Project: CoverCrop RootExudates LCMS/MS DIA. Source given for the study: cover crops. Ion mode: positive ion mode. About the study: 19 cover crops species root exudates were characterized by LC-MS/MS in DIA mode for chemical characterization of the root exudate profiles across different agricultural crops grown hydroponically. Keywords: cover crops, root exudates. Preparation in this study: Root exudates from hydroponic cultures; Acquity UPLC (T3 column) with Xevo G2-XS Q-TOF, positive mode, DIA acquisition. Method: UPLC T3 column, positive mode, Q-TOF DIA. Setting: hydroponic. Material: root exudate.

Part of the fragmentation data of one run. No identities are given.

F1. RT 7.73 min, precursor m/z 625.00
peak_mz	Intensity
77.039	8
105.034	30
128.062	6
141.070	8
154.078	7
169.102	8
227.065	9
300.269	11
314.285	10
323.147	37
329.137	100
330.140	22
398.242	12
399.200	14

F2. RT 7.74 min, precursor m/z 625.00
peak_mz	Intensity
77.039	7
105.034	28
141.070	7
154.077	7
169.101	8
227.065	8
300.269	14
314.284	11
323.147	41
329.137	100
330.139	20
398.242	13
399.199	29
617.184	8

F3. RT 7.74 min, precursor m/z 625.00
peak_mz	Intensity
105.034	28
268.206	9
288.269	8
300.269	20
312.269	9
314.285	13
323.147	43
329.137	100
330.140	18
398.242	12
399.199	56
400.204	10
569.200	9
617.185	14

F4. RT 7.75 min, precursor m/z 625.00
peak_mz	Intensity
105.034	24
268.206	14
300.269	30
312.269	15
314.284	13
323.147	41
329.137	93
330.140	15
398.241	11
399.199	100
400.203	18
569.200	20
583.238	14
617.185	24

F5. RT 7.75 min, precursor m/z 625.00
peak_mz	Intensity
105.034	14
268.206	16
288.269	11
298.254	12
300.270	32
312.269	18
323.147	23
329.137	50
399.200	100
400.203	19
536.320	12
569.200	27
583.239	22
617.185	31

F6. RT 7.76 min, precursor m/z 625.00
peak_mz	Intensity
268.206	19
286.254	14
288.269	13
298.254	14
300.269	40
312.269	23
323.147	14
329.136	28
399.199	100
400.203	18
536.319	14
569.200	35
583.237	35
617.185	45

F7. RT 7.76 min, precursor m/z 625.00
peak_mz	Intensity
266.191	19
268.206	27
286.253	21
288.269	21
298.253	22
300.269	57
312.269	38
329.137	19
399.199	100
569.200	50
583.238	70
584.242	19
617.184	71
618.188	19

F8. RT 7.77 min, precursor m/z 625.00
peak_mz	Intensity
268.206	37
286.254	28
288.269	30
298.253	30
300.269	81
302.302	60
312.269	56
313.141	29
399.199	93
569.200	62
583.238	100
584.242	31
617.185	95
618.188	27

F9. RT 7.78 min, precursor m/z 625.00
peak_mz	Intensity
266.191	24
268.206	34
286.253	29
288.269	28
298.254	27
300.269	78
302.304	100
312.269	48
313.142	28
399.200	55
569.199	45
583.238	86
584.242	24
617.184	88

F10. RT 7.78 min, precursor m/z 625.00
peak_mz	Intensity
268.207	23
280.207	20
286.254	19
288.269	20
298.253	21
300.269	60
302.304	100
312.269	37
313.142	20
323.148	21
399.200	30
569.200	29
583.238	54
617.185	69

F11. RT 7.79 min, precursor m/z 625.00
peak_mz	Intensity
268.207	24
280.207	21
286.253	21
288.270	24
298.253	23
300.269	68
302.305	100
312.269	41
323.147	39
329.137	40
399.199	28
569.199	25
583.238	44
617.185	74

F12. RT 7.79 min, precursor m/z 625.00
peak_mz	Intensity
268.207	30
280.207	26
288.269	28
298.254	26
300.269	80
302.304	88
312.269	50
323.147	70
329.136	100
399.200	37
569.198	29
583.238	30
617.185	90
618.189	26

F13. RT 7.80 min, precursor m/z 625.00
peak_mz	Intensity
105.034	19
268.206	20
288.269	20
298.253	18
300.269	55
302.303	33
312.269	34
323.147	55
327.141	18
329.136	100
399.199	33
569.199	19
609.158	18
617.185	53

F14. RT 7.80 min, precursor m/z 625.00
peak_mz	Intensity
105.034	19
155.085	16
207.066	16
265.108	16
300.269	42
312.269	27
323.147	38
327.142	17
329.137	100
330.141	18
399.200	34
569.197	17
609.158	23
617.185	34

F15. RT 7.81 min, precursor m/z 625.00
peak_mz	Intensity
105.034	18
155.086	16
258.280	19
265.109	19
300.269	36
312.269	25
323.147	28
327.142	17
329.137	100
330.140	17
399.200	39
569.197	19
609.159	28
617.185	26

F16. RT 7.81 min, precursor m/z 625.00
peak_mz	Intensity
207.066	25
214.253	22
258.280	23
265.108	27
289.116	34
300.269	50
312.269	30
323.147	25
329.137	100
399.200	51
569.195	27
601.132	24
609.159	40
617.184	24

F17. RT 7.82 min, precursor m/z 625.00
peak_mz	Intensity
149.024	35
207.066	42
214.253	64
265.108	40
289.115	65
295.132	41
300.269	70
312.270	44
329.137	100
399.200	67
569.196	40
601.132	53
609.159	58
617.185	31

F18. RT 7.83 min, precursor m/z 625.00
peak_mz	Intensity
149.024	44
207.066	52
214.253	100
265.108	52
289.115	89
295.132	53
300.269	81
312.269	47
329.137	63
399.199	54
413.124	40
569.195	45
601.132	72
609.159	64

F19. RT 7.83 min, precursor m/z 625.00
peak_mz	Intensity
149.023	42
207.066	56
214.253	100
265.107	54
289.115	97
295.131	57
300.269	88
312.269	53
314.284	52
413.123	42
453.116	41
569.194	44
601.132	77
609.158	72

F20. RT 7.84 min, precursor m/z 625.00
peak_mz	Intensity
149.023	44
207.066	59
214.253	72
265.108	59
289.115	100
295.132	59
300.269	89
312.270	62
314.285	76
413.124	41
453.116	37
569.191	46
601.132	59
609.159	92

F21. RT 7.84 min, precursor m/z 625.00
peak_mz	Intensity
149.024	40
207.066	51
214.254	37
215.092	35
265.108	56
289.115	83
295.132	49
300.269	83
302.285	37
312.269	69
314.285	87
569.193	49
601.133	33
609.159	100

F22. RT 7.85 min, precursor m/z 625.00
peak_mz	Intensity
149.024	29
207.066	36
265.108	43
268.206	25
289.116	53
295.132	32
300.269	62
302.284	28
312.270	60
314.285	66
329.137	31
569.195	41
609.159	100
610.163	28

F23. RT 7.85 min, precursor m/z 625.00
peak_mz	Intensity
149.024	22
207.066	31
265.108	32
289.115	36
295.132	23
300.270	51
302.285	22
312.269	60
314.285	49
329.137	55
563.377	23
569.195	41
609.159	100
610.162	27

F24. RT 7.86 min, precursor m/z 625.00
peak_mz	Intensity
149.024	20
155.086	19
207.066	27
265.108	23
268.206	20
289.116	28
300.269	44
312.269	52
314.284	39
329.137	81
563.378	23
569.196	36
609.159	100
610.163	30

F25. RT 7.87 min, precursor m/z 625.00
peak_mz	Intensity
149.024	18
155.086	22
207.066	28
265.108	21
268.207	20
289.116	20
300.269	39
312.269	44
314.284	31
329.137	100
563.377	26
569.197	33
609.159	100
610.162	30

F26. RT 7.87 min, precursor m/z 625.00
peak_mz	Intensity
155.086	23
207.066	26
265.108	17
268.207	19
300.270	40
312.269	38
314.285	28
329.137	99
330.141	17
413.124	17
563.378	29
569.198	35
609.159	100
610.162	29

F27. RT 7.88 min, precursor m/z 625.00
peak_mz	Intensity
155.086	17
207.066	24
268.207	15
300.270	36
302.285	15
312.269	29
314.285	25
323.148	16
329.137	75
413.124	16
563.377	32
569.198	33
609.159	100
610.162	29

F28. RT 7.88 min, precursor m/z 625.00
peak_mz	Intensity
207.066	23
229.048	17
300.269	30
302.285	14
312.270	26
314.285	25
323.147	20
329.137	45
409.184	27
413.124	15
563.377	33
569.198	34
609.158	100
610.162	30

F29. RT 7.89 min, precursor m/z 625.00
peak_mz	Intensity
149.024	13
207.066	25
229.048	18
300.270	27
312.269	21
314.285	25
323.147	18
329.137	21
409.184	59
413.124	15
563.378	36
569.199	36
609.158	100
610.162	30

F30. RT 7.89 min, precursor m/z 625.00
peak_mz	Intensity
207.066	24
229.048	17
300.271	26
312.269	18
314.285	23
323.148	14
401.174	18
409.184	100
410.187	20
413.124	15
563.377	35
569.199	37
609.159	97
610.162	29

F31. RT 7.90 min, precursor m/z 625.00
peak_mz	Intensity
207.066	16
229.048	12
236.144	9
300.270	16
312.268	11
314.285	16
401.173	16
409.183	100
410.187	20
413.124	11
563.377	29
569.200	29
609.158	70
610.161	21

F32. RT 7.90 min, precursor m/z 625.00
peak_mz	Intensity
207.066	14
229.047	9
236.144	11
300.270	13
312.269	9
314.285	11
401.173	14
409.183	100
410.186	19
413.123	9
563.377	27
569.200	27
609.159	56
610.162	17

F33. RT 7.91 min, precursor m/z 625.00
peak_mz	Intensity
207.066	14
229.048	10
236.143	13
300.270	13
312.269	9
314.285	11
401.173	12
409.184	100
410.187	20
563.377	35
564.381	10
569.200	31
609.158	56
610.162	16

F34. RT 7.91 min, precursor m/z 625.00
peak_mz	Intensity
149.024	11
207.066	18
229.048	12
236.144	18
300.269	17
314.285	14
409.183	100
410.186	19
563.377	53
564.380	15
569.200	43
570.203	12
609.158	63
610.162	19

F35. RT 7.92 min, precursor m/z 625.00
peak_mz	Intensity
149.024	17
207.066	27
236.144	26
300.269	26
314.285	21
409.184	100
410.187	20
489.304	20
563.377	94
564.381	26
569.200	62
570.203	17
609.159	88
610.163	25

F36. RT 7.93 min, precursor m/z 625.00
peak_mz	Intensity
149.024	16
207.066	24
229.048	15
236.144	20
300.269	24
314.284	19
409.184	81
410.187	16
489.304	24
563.377	100
564.380	28
569.200	51
609.158	71
610.162	22

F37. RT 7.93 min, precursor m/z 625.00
peak_mz	Intensity
149.024	13
207.066	21
236.144	14
242.155	20
300.269	22
314.285	18
409.184	98
410.187	20
489.304	25
563.377	100
564.380	28
569.200	39
609.159	54
610.162	15

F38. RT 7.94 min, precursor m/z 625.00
peak_mz	Intensity
203.107	10
207.066	11
242.155	19
300.269	14
312.269	9
314.284	12
409.184	100
410.187	20
489.304	21
563.377	74
564.381	21
569.200	20
609.159	27
610.161	8

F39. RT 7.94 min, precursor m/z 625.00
peak_mz	Intensity
200.108	6
203.107	9
207.066	7
242.155	17
300.269	10
302.285	6
314.284	9
409.184	100
410.187	20
489.303	18
563.377	61
564.380	17
569.200	13
609.158	14

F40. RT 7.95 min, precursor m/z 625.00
peak_mz	Intensity
203.107	9
242.155	15
263.129	6
300.269	9
302.285	6
312.269	6
314.285	9
409.184	100
410.187	20
489.304	19
563.377	60
564.380	16
569.200	11
609.159	9

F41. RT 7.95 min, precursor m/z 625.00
peak_mz	Intensity
203.107	10
207.066	8
242.155	13
268.207	8
300.269	9
314.285	11
409.184	100
410.187	19
411.196	9
489.304	23
563.377	69
564.381	20
569.200	13
601.133	9

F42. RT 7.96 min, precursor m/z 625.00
peak_mz	Intensity
149.024	15
207.066	18
268.206	13
300.269	13
314.285	16
401.173	14
409.184	98
410.188	19
411.199	32
489.304	36
563.377	100
564.380	28
569.200	16
601.132	34

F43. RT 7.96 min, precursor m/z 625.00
peak_mz	Intensity
149.024	26
207.066	29
229.048	22
268.206	15
314.285	16
401.173	17
409.184	54
411.199	81
412.203	17
489.304	38
563.377	100
564.380	28
601.132	69
602.135	21

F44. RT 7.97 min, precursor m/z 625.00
peak_mz	Intensity
149.024	22
207.066	26
229.048	19
268.207	9
401.173	9
409.184	16
411.200	100
412.203	20
413.124	11
489.304	23
563.377	58
564.381	16
601.132	67
602.136	20

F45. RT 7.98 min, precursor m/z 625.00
peak_mz	Intensity
149.024	21
205.123	8
207.066	25
229.048	19
265.144	7
355.081	6
411.200	100
412.202	22
413.124	9
489.304	16
563.377	38
564.380	11
601.132	67
602.135	22

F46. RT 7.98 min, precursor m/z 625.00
peak_mz	Intensity
149.024	22
205.123	9
207.066	27
229.048	19
265.144	8
355.082	6
411.199	100
412.202	18
413.124	8
489.304	12
563.377	31
564.380	9
601.132	75
602.135	24

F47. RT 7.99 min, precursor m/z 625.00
peak_mz	Intensity
149.024	19
205.123	7
207.066	24
229.048	17
265.145	6
355.082	5
411.200	100
412.203	18
413.124	8
489.305	9
563.378	22
564.381	6
601.133	67
602.136	22

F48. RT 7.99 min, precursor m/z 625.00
peak_mz	Intensity
149.024	21
205.123	6
207.066	26
229.048	17
355.082	6
411.200	100
412.204	18
413.124	9
437.194	13
489.304	9
563.377	22
564.380	6
601.133	72
602.136	24

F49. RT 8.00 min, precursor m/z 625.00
peak_mz	Intensity
119.086	13
149.024	28
207.066	35
229.048	23
409.184	10
411.200	94
412.203	19
413.124	11
437.194	38
438.198	9
489.304	12
563.377	30
601.132	100
602.136	32

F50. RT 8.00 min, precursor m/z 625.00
peak_mz	Intensity
119.086	24
149.024	27
207.066	37
229.048	23
409.184	19
411.199	97
412.203	19
413.124	11
437.194	68
438.198	17
489.304	13
563.377	33
601.132	100
602.136	31

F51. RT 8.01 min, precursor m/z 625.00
peak_mz	Intensity
119.086	27
149.024	20
207.066	29
229.048	17
268.206	10
409.184	27
411.199	100
412.203	20
437.194	81
438.198	19
489.304	12
563.377	32
601.132	75
602.135	23

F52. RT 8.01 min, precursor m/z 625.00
peak_mz	Intensity
119.086	18
149.024	12
207.066	17
229.048	9
268.206	11
409.184	26
411.199	100
412.203	20
437.194	60
438.197	14
489.304	9
563.376	24
601.132	41
602.135	12

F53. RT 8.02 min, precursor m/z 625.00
peak_mz	Intensity
119.086	10
149.024	7
205.123	7
207.066	9
265.144	6
268.206	10
409.184	20
411.200	100
412.203	22
437.194	35
438.198	8
489.304	7
563.377	18
601.132	19

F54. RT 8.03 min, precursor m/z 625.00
peak_mz	Intensity
119.086	5
177.128	7
205.123	8
207.066	5
265.145	8
268.206	8
314.285	6
409.184	14
411.200	100
412.203	23
437.194	17
489.304	5
563.377	13
601.132	8

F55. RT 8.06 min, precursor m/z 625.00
peak_mz	Intensity
177.127	6
205.123	8
236.144	9
265.145	6
268.207	10
268.264	27
269.268	5
300.270	6
314.285	15
316.301	9
411.200	100
412.203	20
437.195	9
563.377	7

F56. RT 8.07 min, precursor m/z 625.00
peak_mz	Intensity
177.128	7
205.123	7
236.144	7
265.146	6
268.207	11
268.264	71
269.268	13
300.271	6
314.285	15
316.300	7
411.200	100
412.203	20
473.302	9
563.377	7

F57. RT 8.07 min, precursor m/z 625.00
peak_mz	Intensity
177.127	7
205.123	9
206.046	4
254.191	5
265.145	6
268.208	8
268.264	95
269.267	18
300.271	4
314.285	11
411.200	100
412.203	21
451.320	7
473.302	11

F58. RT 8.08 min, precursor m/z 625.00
peak_mz	Intensity
177.128	9
205.123	9
206.046	4
254.191	4
265.145	7
268.209	5
268.264	92
269.267	17
314.285	7
411.200	100
411.405	4
412.203	23
451.320	7
473.302	10

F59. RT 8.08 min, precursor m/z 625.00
peak_mz	Intensity
177.128	8
205.123	9
250.160	3
254.191	3
265.144	7
268.214	5
268.264	66
269.267	12
300.270	3
314.284	5
411.199	100
412.203	18
451.320	5
473.302	7

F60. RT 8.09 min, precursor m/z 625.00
peak_mz	Intensity
177.128	7
205.123	8
248.144	2
254.191	2
265.144	7
268.217	5
268.264	42
269.267	8
300.270	2
314.284	5
411.199	100
412.204	18
451.321	3
473.301	4

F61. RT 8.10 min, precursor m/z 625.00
peak_mz	Intensity
177.127	8
205.123	9
265.144	7
268.220	7
268.264	30
269.267	5
300.269	3
302.284	3
314.285	6
411.200	100
411.405	4
412.203	23
413.205	3
473.302	3

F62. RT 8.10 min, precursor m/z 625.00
peak_mz	Intensity
177.128	7
205.123	8
265.145	7
268.222	7
268.244	3
268.264	17
300.269	4
302.286	4
314.285	8
387.158	3
409.184	4
411.200	100
411.405	4
412.203	21

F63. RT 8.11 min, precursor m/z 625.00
peak_mz	Intensity
177.127	5
205.123	6
207.066	4
265.145	6
268.220	10
268.264	9
300.269	6
302.285	5
312.270	4
314.285	10
387.159	5
409.184	7
411.200	100
412.203	20

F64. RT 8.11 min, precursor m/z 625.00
peak_mz	Intensity
207.066	7
268.217	12
268.264	5
270.223	6
300.270	8
302.285	8
312.270	6
314.285	14
316.300	6
326.285	6
387.158	6
409.185	11
411.200	100
412.203	19

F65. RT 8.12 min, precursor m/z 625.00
peak_mz	Intensity
84.960	18
207.066	10
265.109	10
268.208	11
270.224	9
300.270	12
302.285	12
312.270	9
314.285	21
316.301	8
326.286	10
409.185	17
411.200	100
412.204	19

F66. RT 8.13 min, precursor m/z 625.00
peak_mz	Intensity
207.066	24
265.108	30
268.208	21
270.222	15
282.222	16
300.269	23
302.284	24
312.269	18
314.285	42
326.284	19
401.174	24
409.184	35
411.200	100
412.203	20

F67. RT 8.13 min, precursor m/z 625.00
peak_mz	Intensity
207.066	20
265.109	30
268.207	18
270.223	15
282.223	17
300.270	19
302.284	21
312.269	15
314.285	40
326.285	17
401.173	42
409.184	28
411.200	100
412.203	21

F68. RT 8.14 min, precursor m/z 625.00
peak_mz	Intensity
207.066	13
265.107	18
268.206	11
270.224	10
282.222	10
300.269	12
302.285	16
312.269	11
314.285	24
326.285	12
401.173	41
409.184	18
411.200	100
412.204	20

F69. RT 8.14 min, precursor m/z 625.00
peak_mz	Intensity
207.066	7
265.108	11
268.207	7
270.226	8
282.222	7
300.270	8
302.285	10
314.284	17
326.285	9
401.173	31
402.176	7
409.184	12
411.200	100
412.203	20

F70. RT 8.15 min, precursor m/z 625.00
peak_mz	Intensity
205.123	6
207.066	6
265.108	7
268.207	6
270.228	9
300.270	6
302.285	8
312.269	5
314.285	14
326.285	7
401.173	20
409.184	10
411.200	100
412.204	20

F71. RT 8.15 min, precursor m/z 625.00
peak_mz	Intensity
205.123	5
265.108	6
268.207	6
270.227	8
282.223	5
300.270	6
302.285	8
314.285	14
326.285	6
336.269	7
401.173	12
409.185	10
411.200	100
412.203	19

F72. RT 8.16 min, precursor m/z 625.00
peak_mz	Intensity
236.144	5
254.191	6
265.109	7
268.206	7
270.225	8
300.269	6
302.285	8
314.285	15
326.285	6
336.270	12
401.173	7
409.184	9
411.200	100
412.204	20

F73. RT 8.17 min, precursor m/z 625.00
peak_mz	Intensity
207.066	6
236.144	8
254.191	8
265.108	8
268.206	8
270.224	8
300.269	7
302.285	9
314.285	17
326.285	8
336.269	16
409.184	9
411.200	100
412.203	19

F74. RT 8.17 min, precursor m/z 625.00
peak_mz	Intensity
236.144	9
254.191	8
265.108	7
268.207	10
270.223	8
300.269	9
302.285	11
314.285	18
316.300	7
326.286	9
336.269	17
409.184	9
411.200	100
412.203	19

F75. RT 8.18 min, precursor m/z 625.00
peak_mz	Intensity
236.144	11
268.206	12
270.223	8
282.223	8
300.270	10
302.285	11
314.285	21
316.300	9
326.285	11
328.301	9
336.269	13
409.185	9
411.200	100
412.204	18

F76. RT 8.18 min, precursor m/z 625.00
peak_mz	Intensity
207.067	9
236.144	10
268.207	13
300.270	11
302.285	14
312.269	9
314.285	24
316.300	12
326.286	12
336.269	10
401.174	19
409.184	10
411.200	100
412.204	19

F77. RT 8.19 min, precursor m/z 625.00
peak_mz	Intensity
265.108	11
268.207	14
282.222	11
300.270	14
302.285	16
312.269	12
314.285	28
316.301	15
326.285	15
401.174	50
402.177	12
409.185	13
411.200	100
412.203	20

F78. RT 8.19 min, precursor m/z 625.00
peak_mz	Intensity
265.108	12
268.207	12
279.095	12
282.222	13
300.269	16
302.285	17
314.285	32
316.301	15
326.286	16
401.173	100
402.177	23
409.184	14
411.200	90
412.203	18

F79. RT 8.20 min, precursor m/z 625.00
peak_mz	Intensity
256.207	9
270.224	8
282.222	8
300.269	10
302.285	12
312.270	8
314.285	21
316.301	8
326.285	11
401.173	100
402.177	24
409.185	8
411.200	55
412.203	10

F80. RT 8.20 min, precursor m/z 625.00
peak_mz	Intensity
256.206	7
270.223	7
279.094	6
282.222	7
300.270	8
302.285	9
312.270	6
314.285	18
326.285	9
328.301	7
401.173	100
402.177	24
411.200	43
412.203	8

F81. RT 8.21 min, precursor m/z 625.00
peak_mz	Intensity
256.207	7
270.223	8
280.206	6
282.222	6
300.269	7
302.285	9
312.269	6
314.285	16
326.285	9
328.300	8
401.173	100
402.177	23
411.200	42
412.203	8

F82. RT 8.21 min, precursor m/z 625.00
peak_mz	Intensity
91.055	11
212.238	9
270.223	9
282.223	8
300.270	9
302.286	11
304.301	17
314.286	20
326.285	10
328.301	10
401.174	100
402.177	24
411.200	52
412.204	10

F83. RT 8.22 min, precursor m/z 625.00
peak_mz	Intensity
91.055	22
212.238	19
270.222	11
282.222	12
300.269	12
302.285	14
304.301	37
314.285	26
326.285	13
328.301	14
401.174	100
402.177	23
411.200	76
412.204	16

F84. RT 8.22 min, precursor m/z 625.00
peak_mz	Intensity
91.055	27
212.238	25
282.223	13
300.270	14
302.285	16
304.301	49
314.285	30
326.285	15
328.301	17
401.174	93
402.177	22
411.200	100
412.204	20
437.195	19

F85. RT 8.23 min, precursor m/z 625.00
peak_mz	Intensity
91.055	24
212.238	20
282.222	13
302.285	14
304.301	39
314.285	30
326.285	14
328.301	17
339.183	17
401.173	72
402.177	18
411.200	100
412.204	20
437.195	22

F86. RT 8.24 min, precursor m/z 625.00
peak_mz	Intensity
91.055	18
282.222	12
300.269	12
302.285	13
304.301	26
314.285	29
326.284	13
328.301	14
339.182	26
401.173	73
402.177	17
411.200	100
412.203	19
437.195	18

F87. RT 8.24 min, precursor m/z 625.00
peak_mz	Intensity
91.055	11
282.223	13
300.270	12
302.285	13
304.301	16
314.285	28
326.285	14
328.301	13
339.181	34
401.173	71
402.177	17
411.200	100
412.203	19
437.196	15

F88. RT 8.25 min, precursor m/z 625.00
peak_mz	Intensity
279.095	11
282.222	13
290.285	12
300.269	14
302.285	16
314.285	34
326.284	14
328.301	15
337.106	15
339.181	42
401.173	63
402.176	16
411.200	100
412.204	19

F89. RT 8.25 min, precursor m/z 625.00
peak_mz	Intensity
270.223	13
279.094	13
282.222	15
290.286	23
300.270	15
302.286	17
314.285	37
326.286	15
328.301	17
337.106	24
339.181	40
401.173	48
411.200	100
412.204	21

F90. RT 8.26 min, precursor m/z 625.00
peak_mz	Intensity
201.047	14
279.094	13
282.223	15
290.285	32
300.270	14
302.285	16
314.285	36
326.285	16
328.300	17
337.105	30
339.180	29
401.174	35
411.200	100
412.203	20

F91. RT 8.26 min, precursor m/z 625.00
peak_mz	Intensity
268.207	11
282.222	14
290.285	32
300.269	14
302.285	15
314.285	32
316.301	13
326.285	14
328.301	17
337.106	24
339.180	17
401.173	41
411.200	100
412.203	19
